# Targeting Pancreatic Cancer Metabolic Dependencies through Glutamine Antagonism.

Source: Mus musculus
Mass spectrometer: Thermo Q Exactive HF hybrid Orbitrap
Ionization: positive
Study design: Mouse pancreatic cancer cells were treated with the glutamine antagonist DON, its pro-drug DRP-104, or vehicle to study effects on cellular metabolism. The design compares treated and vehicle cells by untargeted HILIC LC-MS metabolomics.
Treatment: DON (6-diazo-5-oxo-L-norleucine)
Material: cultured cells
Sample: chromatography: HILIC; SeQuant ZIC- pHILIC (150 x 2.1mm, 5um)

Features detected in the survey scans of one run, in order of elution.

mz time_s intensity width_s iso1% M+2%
78.1015 120 3.2e4 7 - -
103.9557 122 8.5e4 54 - -
461.1370 122 4.2e4 111 - -
252.0487 122 4.0e4 7 - -
157.1699 124 3.4e4 44 - -
405.1981 125 6.2e4 111 - -
423.1813 128 1.7e5 46 - -
194.0843 128 1.4e5 26 - -
212.0386 128 8.3e4 12 - -
122.0158 128 6.0e4 9 - -
105.9538 128 4.2e4 115 - -
515.4110 128 3.1e4 110 - -
212.1505 129 7.5e4 9 - -
531.4060 129 3.4e4 28 - -
211.9831 129 3.1e4 36 - -
766.5569 130 8.2e4 6 - -
270.3148 130 7.8e4 121 - -
280.2627 130 3.4e4 111 - -
422.1830 130 3.0e4 8 - -
906.6032 132 2.4e5 16 48 -
383.2166 132 2.3e5 142 - -
385.2727 132 2.2e5 11 33 -
337.2731 132 1.7e5 15 - -
365.2061 132 1.4e5 307 26 -
367.3198 132 1.2e5 14 - -
365.3040 132 1.1e5 45 - -
605.5495 132 1.1e5 18 57 -
589.5528 132 8.6e4 11 - -
775.5459 132 7.9e4 18 62 -
387.2885 132 5.3e4 6 - -
902.5721 134 2.2e5 15 51 -
575.5017 134 2.0e5 15 44 -
599.5016 134 1.8e5 15 44 -
887.5622 134 1.6e5 13 45 -
631.5651 134 1.4e5 13 40 -
838.5572 134 1.2e5 11 61 -
863.5621 134 1.2e5 15 - -
812.5422 134 1.2e5 9 - -
878.5724 134 1.1e5 17 53 -
885.5479 134 1.0e5 11 - -
889.5756 134 9.4e4 9 54 -
285.2418 134 8.6e4 33 - -
583.5279 134 8.5e4 14 - -
611.5396 134 8.2e4 25 - -
257.1489 134 7.6e4 125 - -
653.5485 134 7.5e4 11 - -
876.5576 134 7.3e4 15 53 -
852.5567 134 6.5e4 9 - -
854.5720 134 6.3e4 11 - -
655.5647 134 6.1e4 8 - -
871.5677 134 5.0e4 9 - -
122.0194 135 2.1e5 10 - -
705.5886 135 2.0e5 34 53 -
785.6492 135 1.8e5 33 - -
538.5181 135 1.5e5 21 41 -
706.5720 135 1.5e5 32 52 -
840.6451 135 1.4e5 44 - -
842.6610 135 1.4e5 21 61 -
520.5076 135 1.1e5 36 - -
78.0970 135 1.0e5 52 - -
313.1749 135 8.7e4 45 - -
902.3924 135 7.8e4 14 - -
648.6269 135 7.0e4 46 - -
549.4871 135 5.9e4 9 - -
618.5652 135 5.2e4 20 - -
78.1021 138 2.5e5 20 - -
122.0397 138 2.3e5 14 - -
815.6955 138 1.3e5 48 48 -
78.1125 138 1.1e5 32 - -
820.6180 138 1.1e5 24 - -
721.5550 138 1.1e5 36 - -
885.3657 138 1.0e5 12 - -
734.4949 138 7.7e4 9 - -
774.5625 138 5.7e4 26 - -
798.5617 138 4.9e4 10 - -
850.2491 140 2.4e5 16 59 47
800.6145 140 2.3e5 40 55 30
818.6255 140 2.2e5 35 - -
754.5367 140 2.1e5 28 48 -
751.5445 140 2.0e5 38 - -
654.3311 140 1.8e5 12 - -
467.1179 140 1.8e5 16 - -
121.9965 140 1.4e5 10 - -
770.5673 140 1.4e5 31 - -
740.5568 140 1.2e5 33 - -
835.6017 140 1.1e5 30 - -
714.5404 140 1.1e5 28 - -
846.6555 140 1.1e5 45 - -
261.1481 140 1.1e5 8 - -
839.6330 140 1.1e5 16 - -
798.5985 140 1.0e5 26 - -
690.5049 140 1.0e5 30 - -
463.1293 140 9.9e4 10 - -
828.6832 140 9.4e4 16 - -
322.0769 140 9.3e4 14 - -
403.2318 140 9.1e4 10 - -
518.4924 140 9.0e4 20 - -
804.6082 140 9.0e4 15 - -
800.5776 140 6.9e4 14 - -
487.8993 140 5.2e4 10 - -
680.4785 142 2.4e5 28 - -
702.5042 142 2.3e5 28 - -
725.5290 142 2.2e5 40 - -
716.5218 142 2.2e5 28 - -
445.1185 142 2.1e5 12 - -
488.0731 142 2.0e5 18 - -
310.0411 142 1.8e5 22 - -
113.1326 142 1.7e5 15 - -
692.5215 142 1.6e5 18 39 -
297.0818 142 1.6e5 12 - -
407.2782 142 1.5e5 18 - -
344.0752 142 1.5e5 16 - -
462.4141 142 1.3e5 30 - -
469.1133 142 1.3e5 15 - -
248.0583 142 1.1e5 16 - -
389.2682 142 1.1e5 10 - -
664.5255 142 9.5e4 30 - -
122.0620 142 9.3e4 14 - -
445.3877 142 9.1e4 16 - -
281.0504 142 9.0e4 15 - -
476.1054 142 8.7e4 8 - -
78.1073 142 7.9e4 12 - -
823.6374 142 7.5e4 12 - -
463.3769 142 7.5e4 15 - -
122.0307 142 7.2e4 16 - -
842.6260 142 6.1e4 28 - -
647.5999 142 5.4e4 18 - -
720.5514 144 2.4e5 24 - -
676.4891 144 2.3e5 28 30 -
704.5562 144 2.0e5 36 72 -
379.3196 144 1.8e5 18 - -
768.5528 144 1.8e5 60 - -
78.0888 144 1.6e5 18 - -
728.5210 144 1.3e5 30 - -
403.2804 144 1.3e5 12 - -
689.5572 144 1.1e5 33 - -
740.5212 144 1.1e5 35 - -
748.5249 144 1.1e5 43 71 -
368.3876 144 1.1e5 22 - -
429.3713 144 9.9e4 28 - -
399.3461 144 9.9e4 47 - -
346.0707 144 9.6e4 16 - -
776.5778 144 9.2e4 18 - -
471.1034 144 9.0e4 20 - -
824.6502 144 8.9e4 30 - -
924.2669 144 8.8e4 24 - -
299.0611 144 8.6e4 12 - -
688.5259 144 8.2e4 34 - -
406.3604 144 7.9e4 12 - -
122.0334 144 7.3e4 30 - -
796.5821 144 6.9e4 16 - -
804.5526 144 6.5e4 14 - -
794.5719 144 4.5e4 14 - -
838.6297 146 1.5e5 50 - -
818.6032 146 1.2e5 32 72 -
78.0942 146 1.1e5 46 - -
419.3145 146 1.1e5 16 - -
354.3358 146 1.0e5 30 - -
925.2675 146 1.0e5 16 - -
764.5771 146 9.8e4 26 - -
536.5023 146 9.7e4 29 - -
694.5629 146 9.0e4 38 - -
388.3413 146 8.9e4 25 - -
447.3456 146 8.5e4 12 - -
644.5806 146 7.3e4 29 - -
771.5715 146 6.6e4 18 - -
766.5723 148 2.5e5 40 65 -
352.3203 148 2.3e5 29 - -
728.5566 148 2.2e5 120 - -
185.0765 148 1.8e5 38 - -
766.5369 148 1.7e5 31 - -
736.5735 148 1.5e5 32 - -
383.3294 148 1.4e5 28 - -
379.2836 148 1.4e5 25 - -
703.5087 148 1.3e5 38 - -
681.4819 148 1.2e5 24 - -
78.1129 148 1.2e5 12 - -
675.5416 148 1.2e5 46 - -
423.3861 148 1.1e5 27 - -
487.3594 148 1.0e5 44 - -
578.4163 148 1.0e5 53 - -
438.3779 148 9.9e4 24 - -
717.5240 148 8.8e4 28 - -
71.0855 148 8.6e4 31 - -
78.0740 148 7.8e4 34 - -
480.3881 148 7.2e4 25 - -
802.5928 148 7.1e4 14 - -
401.3611 148 6.9e4 20 - -
441.3537 150 2.0e5 71 - -
834.5984 150 1.9e5 36 - -
727.5445 150 1.3e5 54 - -
754.5720 150 1.1e5 147 - -
121.9888 150 1.1e5 44 - -
301.4930 150 9.2e4 20 - -
149.0806 150 9.1e4 22 - -
742.5370 150 8.4e4 41 - -
637.5746 150 8.0e4 9 - -
488.0640 152 2.0e5 31 - -
420.3664 152 1.3e5 28 - -
357.2991 152 1.3e5 27 - -
769.5554 152 1.1e5 31 - -
75.0440 152 9.4e4 28 - -
452.3935 152 9.1e4 33 - -
367.3350 152 8.7e4 26 - -
321.3143 152 8.6e4 25 - -
334.3096 152 8.4e4 26 - -
354.3075 152 8.3e4 31 - -
803.6692 152 8.1e4 30 - -
289.2731 152 7.3e4 29 - -
112.0507 152 7.1e4 16 - -
78.0557 152 6.1e4 32 - -
378.3569 154 2.0e5 33 - -
307.2988 154 1.3e5 23 - -
299.2576 154 1.3e5 27 - -
415.3409 154 1.2e5 33 - -
375.3095 154 1.1e5 37 - -
819.6279 154 1.1e5 38 - -
787.6659 154 1.0e5 15 - -
822.6329 154 9.9e4 24 - -
122.0594 154 9.0e4 37 - -
213.1226 154 8.4e4 141 - -
205.0857 154 7.5e4 19 - -
780.5875 154 6.1e4 16 - -
752.5574 155 2.4e5 62 64 -
310.3097 155 2.4e5 35 - -
122.0353 155 1.9e5 24 - -
436.3895 155 1.6e5 12 - -
421.3788 155 1.3e5 30 - -
749.6221 155 1.2e5 29 - -
78.0961 155 1.1e5 13 - -
78.0670 155 1.0e5 38 - -
109.1013 155 8.4e4 24 - -
122.0203 155 8.0e4 14 - -
491.3923 155 6.6e4 13 - -
374.3340 155 6.2e4 25 - -
488.2391 155 6.0e4 21 - -
78.0867 155 5.6e4 13 - -
78.0892 157 2.3e5 14 - -
726.5416 157 2.1e5 95 - -
350.3257 157 1.9e5 26 - -
360.3464 157 1.9e5 30 - -
700.5258 157 1.5e5 49 - -
466.3808 157 1.4e5 38 - -
352.3050 157 1.4e5 24 - -
303.2311 157 1.4e5 18 - -
463.3619 157 1.3e5 19 - -
333.2989 157 1.3e5 34 - -
299.2938 157 1.2e5 32 - -
378.3207 157 1.2e5 30 - -
411.3071 157 1.1e5 40 - -
336.3100 157 1.1e5 28 - -
319.2836 157 1.0e5 28 - -
767.5394 157 9.8e4 38 - -
337.3285 157 9.7e4 40 - -
122.0089 157 8.8e4 27 - -
295.2262 157 8.5e4 13 - -
359.3147 157 7.8e4 38 - -
608.4637 157 7.8e4 11 - -
638.5696 157 7.8e4 15 - -
424.3624 157 7.6e4 15 - -
265.2521 157 7.4e4 36 - -
122.0307 157 7.3e4 20 - -
250.9996 157 7.1e4 13 - -
680.5104 157 6.9e4 15 - -
487.8808 157 4.9e4 10 - -
121.9919 159 2.3e5 14 - -
78.0776 159 2.0e5 11 - -
442.3363 159 1.9e5 23 - -
307.1895 159 1.7e5 18 - -
335.2784 159 1.6e5 27 - -
291.2522 159 1.6e5 26 - -
361.2939 159 1.6e5 28 - -
122.0125 159 1.5e5 29 - -
435.3682 159 1.5e5 33 - -
500.3782 159 1.2e5 33 - -
396.3312 159 1.2e5 25 - -
387.1924 159 1.2e5 22 - -
748.5777 159 1.2e5 19 - -
315.2888 159 1.0e5 22 - -
271.2262 159 9.2e4 16 - -
193.1334 159 8.0e4 241 - -
281.2469 159 7.4e4 13 - -
349.2941 159 7.1e4 16 - -
341.3043 161 2.4e5 34 - -
221.1169 161 2.2e5 28 - -
294.2057 161 2.2e5 27 - -
601.3333 161 1.9e5 31 - -
171.1377 161 1.4e5 40 - -
437.3461 161 1.3e5 34 - -
261.2420 161 1.2e5 23 - -
544.3373 161 1.2e5 33 - -
140.0105 161 1.2e5 49 - -
606.4476 161 1.2e5 36 - -
161.0959 161 1.1e5 26 - -
703.5443 161 1.1e5 116 - -
249.1845 161 9.7e4 22 - -
548.3699 161 9.4e4 37 - -
279.2313 161 9.2e4 19 - -
75.0446 161 8.4e4 29 - -
345.3357 161 8.2e4 23 - -
275.2575 161 8.1e4 15 - -
429.2966 161 7.2e4 19 - -
311.1846 163 1.8e5 16 - -
277.1793 163 1.6e5 20 - -
308.2788 163 1.2e5 25 - -
297.2418 163 9.7e4 20 - -
555.2916 163 7.7e4 33 - -
674.5097 163 6.8e4 30 - -
253.1067 163 6.2e4 11 - -
331.0018 165 9.1e4 30 - -
385.2915 165 8.4e4 50 - -
367.2682 166 2.4e5 18 - -
599.3171 166 1.8e5 32 - -
520.3388 166 1.8e5 38 - -
328.2111 166 1.6e5 14 - -
255.1222 166 1.4e5 12 - -
206.1029 166 1.3e5 11 - -
552.4013 166 1.3e5 43 - -
91.0547 166 1.3e5 65 - -
511.3940 166 1.3e5 44 - -
263.2000 166 1.2e5 16 - -
122.0268 166 1.1e5 44 - -
584.3260 166 8.4e4 35 - -
612.5549 166 8.4e4 43 - -
232.1692 166 8.4e4 8 - -
78.0783 168 2.3e5 21 - -
78.0898 168 2.0e5 21 - -
758.6028 168 1.9e5 116 - -
239.1275 168 1.8e5 20 - -
465.3156 168 1.3e5 37 - -
78.0945 168 1.1e5 31 - -
546.3537 168 1.0e5 38 - -
209.1535 168 9.2e4 25 - -
81.0704 168 8.4e4 34 - -
269.2106 168 6.1e4 10 - -
798.5984 168 6.0e4 32 - -
78.1013 170 2.2e5 9 - -
163.0751 170 1.8e5 19 - -
214.1798 170 1.7e5 23 - -
502.2914 170 1.5e5 38 - -
341.0406 170 1.4e5 12 - -
310.2299 170 1.3e5 16 - -
295.1898 170 1.0e5 24 - -
367.1316 170 1.0e5 15 - -
256.2265 170 6.5e4 20 - -
434.3386 171 1.4e5 35 - -
122.0216 171 1.0e5 47 - -
78.1124 171 9.7e4 30 - -
277.0788 171 9.2e4 10 - -
105.0337 171 8.8e4 11 - -
820.6172 171 6.5e4 28 - -
436.3539 171 5.9e4 27 - -
78.0907 173 2.1e5 19 - -
192.1381 173 1.9e5 10 - -
200.2007 173 1.7e5 19 - -
488.0724 173 1.5e5 19 - -
224.1854 173 1.4e5 10 - -
326.2529 173 1.3e5 13 - -
151.0962 173 1.1e5 29 - -
175.1480 173 9.6e4 22 - -
78.0671 173 9.1e4 38 - -
107.0705 173 8.8e4 23 - -
436.3891 173 8.7e4 14 - -
89.0602 173 7.2e4 16 - -
122.0383 174 2.1e5 27 - -
481.3106 174 1.5e5 35 - -
506.3593 174 1.4e5 43 - -
510.3542 174 1.1e5 49 - -
481.3471 174 1.1e5 29 - -
204.0873 174 1.1e5 20 - -
398.2742 174 8.9e4 9 - -
321.1959 174 7.6e4 9 - -
187.1262 174 7.6e4 16 - -
484.3654 174 7.3e4 38 - -
195.1379 174 7.0e4 12 - -
217.1068 174 6.2e4 30 - -
498.2815 174 5.7e4 13 - -
199.1690 174 5.6e4 8 - -
488.2470 174 5.5e4 10 - -
163.1327 175 1.9e5 20 - -
118.0652 175 1.9e5 34 - -
172.1695 175 1.5e5 19 - -
78.1020 175 1.5e5 4 - -
211.1690 175 1.2e5 20 - -
163.1115 175 1.2e5 14 - -
211.0963 175 8.0e4 9 - -
121.9944 177 1.7e5 10 - -
279.0615 177 1.3e5 22 - -
122.0238 177 1.0e5 51 - -
123.1169 177 6.9e4 28 - -
498.3443 178 2.3e5 35 - -
452.2756 178 1.3e5 23 - -
508.3388 178 1.2e5 34 - -
582.4115 178 9.6e4 35 - -
78.1129 178 9.4e4 7 - -
173.1647 178 8.9e4 15 - -
455.2947 178 7.1e4 17 - -
325.2215 178 6.2e4 11 - -
781.5541 178 5.6e4 40 - -
210.0872 178 5.4e4 5 - -
